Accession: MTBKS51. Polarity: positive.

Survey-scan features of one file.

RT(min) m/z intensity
8.91 466.214 7.4e1
8.91 486.095 6.4e1
8.91 425.128 4.2e1
8.91 171.987 3.2e1
8.92 267.119 9.3e1
8.93 419.220 6.1e1
8.93 369.165 4.6e1
8.94 409.154 5.8e1
8.94 281.098 5.1e1
8.94 369.159 4.0e1
8.95 419.222 7.1e1
9.02 141.959 6.1e1
9.06 128.950 7.9e1
9.06 171.986 3.5e1
9.08 419.220 5.5e1
9.09 267.118 5.4e1
9.09 153.948 3.6e1
9.10 154.985 4.3e1
9.10 389.182 3.6e1
9.12 404.200 7.6e1
9.13 102.014 3.9e1
9.14 102.010 3.3e1
9.19 389.184 4.5e1
9.19 121.958 3.7e1
9.22 154.989 3.4e1
9.23 288.285 3.5e1
9.25 409.154 3.4e1
9.26 474.241 6.9e1
9.26 111.983 4.2e1
9.32 432.228 5.0e1
9.34 182.979 3.3e1
9.39 171.990 3.5e1
9.40 242.283 3.9e1
9.44 154.987 4.8e1
9.44 267.119 4.1e1
9.45 158.001 1.0e2
9.45 419.219 4.3e1
9.51 111.983 3.3e1
9.53 190.977 3.2e1
9.55 169.972 3.8e1
9.56 186.954 8.8e1
9.61 102.016 3.9e1
9.69 139.923 3.3e1
9.73 139.986 3.3e1
9.74 154.988 4.0e1
9.77 141.958 6.7e1
9.89 186.956 9.6e1
9.89 153.950 5.6e1
9.96 102.013 3.4e1
9.98 346.289 5.1e1
9.99 135.114 3.4e1
9.99 191.175 3.9e1
10.01 337.228 3.4e1
10.04 141.957 4.9e1
10.12 111.983 3.3e1
10.16 182.968 3.8e1
10.18 346.286 3.7e1
10.19 121.956 3.7e1
10.24 346.291 3.4e1
10.26 139.987 3.8e1
10.27 139.924 4.2e1
10.31 354.282 6.6e1
10.32 121.958 4.6e1
10.37 141.959 6.6e1
10.43 154.990 4.2e1
10.44 153.948 5.6e1
10.50 139.985 3.5e1
10.60 153.950 5.3e1
10.60 139.926 3.8e1
10.63 186.957 8.2e1
10.63 141.959 5.1e1
10.65 102.014 3.4e1
10.72 154.986 4.3e1
10.73 182.962 4.8e1
10.73 139.986 3.5e1
10.73 184.981 3.4e1
10.79 130.962 6.0e1
10.82 182.961 4.5e1
10.84 354.273 5.1e1
10.88 130.007 6.6e1
10.91 354.280 6.6e1
10.92 184.981 4.1e1
10.96 151.949 7.4e1
10.96 182.958 4.1e1
10.98 130.965 5.9e1
11.00 141.920 3.4e1
11.10 115.962 3.4e1
11.11 184.978 3.9e1
11.11 128.947 3.6e1
11.18 130.964 5.8e1
11.22 182.949 3.4e1
11.24 186.959 6.6e1
11.27 128.952 4.9e1
11.27 141.921 4.2e1
11.29 151.951 6.5e1
11.29 186.954 6.0e1
11.31 141.957 5.4e1
11.31 121.960 4.1e1
11.32 139.925 4.8e1
11.32 143.920 3.3e1
11.36 128.950 4.4e1
11.38 153.949 5.6e1
11.39 180.948 3.4e1
11.42 139.987 5.3e1
11.44 335.273 3.8e1
11.44 171.985 3.7e1
11.52 115.964 4.3e1
11.53 141.919 3.5e1
11.55 180.952 3.7e1
11.57 158.001 8.0e1
11.58 186.961 6.9e1
11.58 130.963 5.1e1
11.61 153.948 4.9e1
11.69 139.923 4.4e1
11.70 171.983 4.0e1
11.72 182.953 4.7e1
11.73 572.426 5.7e1
11.74 335.272 5.1e1
11.74 141.957 4.9e1
11.74 616.459 3.6e1
11.75 190.977 3.9e1
11.76 379.296 4.1e1
11.76 123.954 3.4e1
11.76 410.346 3.3e1
11.77 401.274 3.3e1
11.78 186.958 6.3e1
11.80 572.435 6.9e1
11.80 410.337 3.6e1
11.80 139.926 3.8e1
11.82 128.952 3.4e1
11.83 542.413 4.2e1
11.83 379.301 3.6e1
11.83 529.409 3.3e1
11.84 335.273 6.5e1
11.84 396.325 5.9e1
11.85 410.345 4.5e1
11.86 110.016 5.4e1
11.86 379.297 5.3e1
11.87 528.406 1.0e2
11.89 572.426 6.5e1
11.89 498.399 4.1e1
11.89 485.384 3.4e1
11.89 401.285 3.2e1
11.90 335.277 5.9e1
11.90 139.986 4.9e1
11.90 616.452 4.2e1
11.91 423.327 3.9e1
11.92 153.949 5.8e1
11.93 158.001 7.6e1
11.94 184.984 5.3e1
11.94 182.953 4.6e1
11.95 186.957 5.0e1
11.95 410.338 4.6e1
11.96 454.363 5.4e1
11.98 380.318 3.6e1
12.00 141.960 4.9e1
12.00 357.259 3.2e1
12.01 572.432 6.1e1
12.02 335.277 5.6e1
12.02 141.957 4.1e1
12.02 401.285 3.6e1
12.03 130.007 5.3e1
12.05 121.957 5.3e1
12.05 143.958 3.3e1
12.06 401.278 3.6e1
12.07 529.403 3.2e1
12.08 410.346 5.1e1
12.09 141.921 5.3e1
12.09 180.951 4.4e1
12.09 616.461 3.9e1
12.10 485.380 3.7e1
12.11 151.949 7.8e1
12.11 335.273 5.7e1
12.11 529.414 3.5e1
12.12 454.364 6.1e1
12.12 542.422 4.2e1
12.12 190.977 3.6e1
12.13 158.001 7.8e1
12.13 153.948 5.5e1
12.13 423.319 3.4e1
12.14 484.373 1.1e2
12.14 498.387 5.7e1
12.15 111.519 4.5e1
12.17 366.315 4.8e1
12.17 423.326 3.8e1
12.19 616.451 4.5e1
12.19 542.412 4.3e1
12.22 158.961 8.3e1
12.22 180.952 3.4e1
12.24 380.320 4.1e1
12.24 542.418 3.7e1
12.25 454.367 6.7e1
12.26 572.430 6.8e1
12.26 184.984 5.0e1
12.27 484.378 1.5e2
12.27 616.461 3.9e1
12.28 379.301 5.9e1
12.29 441.351 3.6e1
12.30 454.362 7.0e1
12.30 498.394 5.2e1
